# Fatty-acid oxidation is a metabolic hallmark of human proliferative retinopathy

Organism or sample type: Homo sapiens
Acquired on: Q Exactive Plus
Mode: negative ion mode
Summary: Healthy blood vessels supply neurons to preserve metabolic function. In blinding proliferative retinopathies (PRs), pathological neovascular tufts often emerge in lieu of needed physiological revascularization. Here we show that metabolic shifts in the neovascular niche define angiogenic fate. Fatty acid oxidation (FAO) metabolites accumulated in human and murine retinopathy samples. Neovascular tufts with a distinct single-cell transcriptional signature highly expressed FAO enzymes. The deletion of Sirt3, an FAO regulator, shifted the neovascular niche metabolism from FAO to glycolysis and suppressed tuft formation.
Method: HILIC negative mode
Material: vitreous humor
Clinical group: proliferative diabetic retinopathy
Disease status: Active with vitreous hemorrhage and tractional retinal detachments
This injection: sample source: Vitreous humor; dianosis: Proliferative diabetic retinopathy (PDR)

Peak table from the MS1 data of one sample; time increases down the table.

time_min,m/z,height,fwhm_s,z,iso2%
4.07,193.979,6.3e5,6,-,-
4.07,198.935,5.5e5,7,-,-
4.07,123.949,4.3e5,5,-,-
4.07,204.981,2.5e5,10,-,-
4.07,127.943,1.6e5,4,-,-
4.07,248.979,1.6e5,7,-,-
4.07,359.942,1.4e5,5,-,-
4.07,133.051,5.8e5,7,-,-
4.07,90.993,1.4e5,4,-,-
4.07,314.906,1.3e5,6,-,-
4.08,142.973,1.2e6,1,-,-
4.08,130.902,3.2e5,7,-,-
4.08,361.939,2.1e5,2,-,-
4.08,147.928,1.6e5,4,-,-
4.08,140.976,1.1e6,2,-,-
4.08,186.974,9.8e5,6,-,-
4.08,258.921,3.9e5,6,-,-
4.08,246.940,2.9e5,7,-,-
4.08,198.955,2.8e5,6,-,-
4.08,144.870,2.1e5,7,-,-
4.08,168.963,1.8e5,3,-,-
4.08,169.062,1.6e5,4,-,-
4.08,262.060,1.5e5,3,-,-
4.08,214.080,1.5e5,2,-,-
4.08,261.848,1.4e5,5,-,-
4.09,155.947,2.1e5,5,-,-
4.09,292.946,2.5e5,6,-,-
4.09,141.011,1.8e5,4,-,-
4.09,156.944,1.4e5,3,-,-
4.10,142.973,9.0e5,2,-,-
4.10,127.001,5.0e5,6,-,-
4.10,287.911,3.8e5,7,-,-
4.10,276.932,1.6e5,5,-,-
4.10,255.932,1.4e5,3,-,-
4.10,154.947,1.7e6,7,-,-
4.10,217.083,1.1e6,6,1,-
4.10,101.024,7.1e5,6,-,-
4.10,173.958,5.6e5,7,1,-
4.10,234.921,3.1e5,8,-,-
4.10,310.912,1.5e5,3,-,-
4.11,152.996,2.0e5,5,-,-
4.11,141.009,3.5e5,8,-,-
4.11,330.919,3.2e5,7,-,-
4.11,84.045,1.5e5,2,-,-
4.11,418.226,1.3e5,5,-,-
4.12,250.945,9.1e5,5,-,-
4.12,214.969,6.4e5,5,-,-
4.12,74.025,4.4e5,6,-,-
4.12,174.955,3.7e5,8,-,-
4.12,312.908,3.6e5,6,1,-
4.12,192.921,2.5e5,4,-,-
4.12,419.210,1.5e5,8,-,-
4.12,490.283,1.4e5,2,-,-
4.12,154.881,1.7e6,6,-,-
4.12,487.284,1.1e6,12,1,-
4.12,190.924,5.6e5,6,-,-
4.12,233.924,4.6e5,9,-,-
4.12,268.901,4.2e5,7,-,-
4.12,132.886,3.7e5,6,-,-
4.12,470.257,3.6e5,10,-,-
4.12,185.057,3.3e5,4,-,-
4.12,155.002,2.8e5,3,-,-
4.12,513.299,2.5e5,8,-,-
4.12,146.867,2.3e5,8,-,-
4.12,130.087,2.2e5,13,-,-
4.12,270.898,2.1e5,5,-,-
4.12,164.072,1.6e5,3,-,-
4.12,250.982,1.4e5,4,-,-
4.13,128.892,8.7e5,7,1,96
4.13,325.019,5.8e5,8,-,-
4.13,252.942,3.8e5,5,-,-
4.13,444.242,3.4e5,10,-,-
4.13,339.034,3.1e5,8,-,-
4.13,210.974,3.0e5,9,-,-
4.13,503.278,2.1e5,4,-,-
4.13,98.025,2.0e5,5,-,-
4.13,446.239,1.8e5,2,-,-
4.13,501.299,1.6e5,5,-,-
4.13,118.051,1.4e5,3,-,-
4.13,332.916,1.3e5,2,-,-
4.13,163.061,3.5e5,7,-,-
4.13,147.049,2.8e5,7,1,-
4.13,185.043,1.4e5,2,-,-
4.14,345.089,1.6e5,6,-,-
4.14,70.289,1.3e5,3,-,-
4.14,263.054,9.5e5,15,1,-
4.14,128.892,7.9e5,1,-,-
4.14,267.110,3.6e5,5,-,-
4.14,89.027,2.7e5,3,-,-
4.14,251.035,1.9e5,7,-,-
4.14,215.033,1.6e6,15,-,-
4.14,116.072,8.5e5,6,-,-
4.14,217.030,5.6e5,14,-,-
4.14,212.928,5.2e5,7,-,-
4.14,173.093,4.7e5,4,-,-
4.14,217.102,1.9e5,3,-,-
4.14,192.959,1.8e5,7,-,-
4.14,229.030,1.4e5,3,-,-
4.15,248.040,6.4e5,6,-,-
4.15,159.078,2.7e5,5,-,-
4.15,242.176,1.5e5,5,-,-
4.15,127.001,1.5e6,3,-,-
4.15,222.950,7.8e5,3,-,-
4.15,224.947,3.8e5,3,-,-
4.15,327.015,2.8e5,4,-,-
4.15,250.037,2.4e5,4,-,-
4.15,248.023,2.3e5,3,-,-
4.15,463.265,2.2e5,8,-,-
4.15,388.713,1.6e5,3,-,-
4.15,243.018,1.5e5,3,-,-
4.15,560.593,1.4e5,3,-,-
4.16,288.909,9.9e5,8,-,-
4.16,141.010,7.3e5,6,-,-
4.16,128.999,2.9e5,11,-,-
4.16,130.957,2.4e5,7,-,-
4.16,289.909,1.8e5,5,-,-
4.16,114.020,1.7e5,2,-,-
4.16,300.928,1.6e5,2,-,-
4.16,174.013,1.4e5,4,-,-
4.16,130.023,1.5e6,1,-,-
4.16,504.630,1.5e5,5,-,-
4.17,160.062,4.1e5,3,-,-
4.17,73.029,2.7e5,11,-,-
4.17,130.996,2.2e5,6,-,-
4.17,100.497,1.9e5,4,-,-
4.17,446.671,1.6e5,4,-,-
4.17,341.031,1.5e5,2,-,-
4.17,132.921,1.3e5,2,-,-
4.17,155.046,5.4e5,2,-,-
4.17,176.056,5.3e5,3,-,-
4.17,275.088,3.3e5,2,-,-
4.17,274.052,3.0e5,4,-,-
4.17,502.633,2.8e5,4,-,-
4.17,193.072,1.5e5,2,-,-
4.18,179.056,1.3e6,3,1,-
4.18,162.839,1.0e6,13,-,-
4.18,160.842,1.0e6,13,-,-
4.18,145.014,6.7e5,5,-,-
4.18,199.805,5.3e5,3,-,-
4.18,96.970,5.1e5,3,-,-
4.18,142.051,3.3e5,3,-,-
4.18,164.836,3.2e5,11,-,-
4.18,219.845,1.4e5,3,-,-
4.18,105.019,1.3e5,3,-,-
4.18,207.051,7.0e5,2,-,-
4.18,136.892,5.6e5,3,-,-
4.18,232.890,2.3e5,3,-,-
4.18,135.895,2.0e5,3,-,-
4.18,174.041,2.0e5,9,-,-
4.18,290.848,2.0e5,2,-,-
4.18,234.887,2.0e5,4,-,-
4.18,262.060,1.9e5,3,-,-
4.18,132.868,1.8e5,2,-,-
4.18,167.837,1.5e5,2,-,-
4.18,500.635,1.5e5,4,-,-
4.18,201.802,1.3e5,2,-,-
4.18,147.030,1.2e6,4,1,-
4.18,294.994,1.1e6,1,-,-
4.18,197.808,9.8e5,4,-,-
4.18,195.811,7.8e5,3,-,-
4.18,255.822,4.1e5,3,-,-
4.18,258.931,3.1e5,3,-,-
4.18,293.997,2.8e5,1,-,-
4.18,176.928,2.3e5,3,-,-
4.18,213.074,2.3e5,3,-,-
4.18,411.077,1.9e5,1,-,-
4.18,132.900,1.5e5,1,-,-
4.19,292.845,2.9e5,3,-,-
4.19,174.931,2.9e5,3,-,-
4.19,154.768,1.9e5,3,-,-
4.19,166.051,1.6e5,2,-,-
4.19,259.816,1.5e5,2,-,-
4.19,338.938,4.1e5,3,-,-
4.19,256.934,4.0e5,3,-,-
4.19,316.890,3.6e5,3,-,-
4.19,314.893,2.7e5,3,-,-
4.19,250.835,1.5e5,1,-,-
4.19,420.941,1.5e5,3,-,-
4.20,232.925,1.4e6,1,-,-
4.20,102.957,2.7e5,6,-,-
4.20,94.981,1.1e6,4,-,-
4.20,173.958,4.0e5,1,-,-
4.20,174.955,3.4e5,2,-,-
4.20,282.976,3.3e5,4,-,-
4.20,340.935,2.6e5,3,-,-
4.20,214.082,2.3e5,3,-,-
4.21,154.947,9.1e5,1,-,-
4.21,108.996,7.1e5,12,-,-
4.21,285.047,4.7e5,1,-,-
4.21,253.021,3.8e5,1,-,-
4.21,212.064,3.1e5,4,-,-
4.21,187.973,2.4e5,1,-,-
4.21,296.927,1.6e5,2,-,-
4.21,422.938,1.6e5,3,-,-
4.21,280.979,1.2e6,4,-,-
4.21,362.982,8.2e5,4,1,37
4.21,301.096,4.9e5,2,-,-
4.21,197.032,3.6e5,2,-,-
4.21,444.985,3.2e5,4,-,-
4.21,168.963,2.5e5,2,-,-
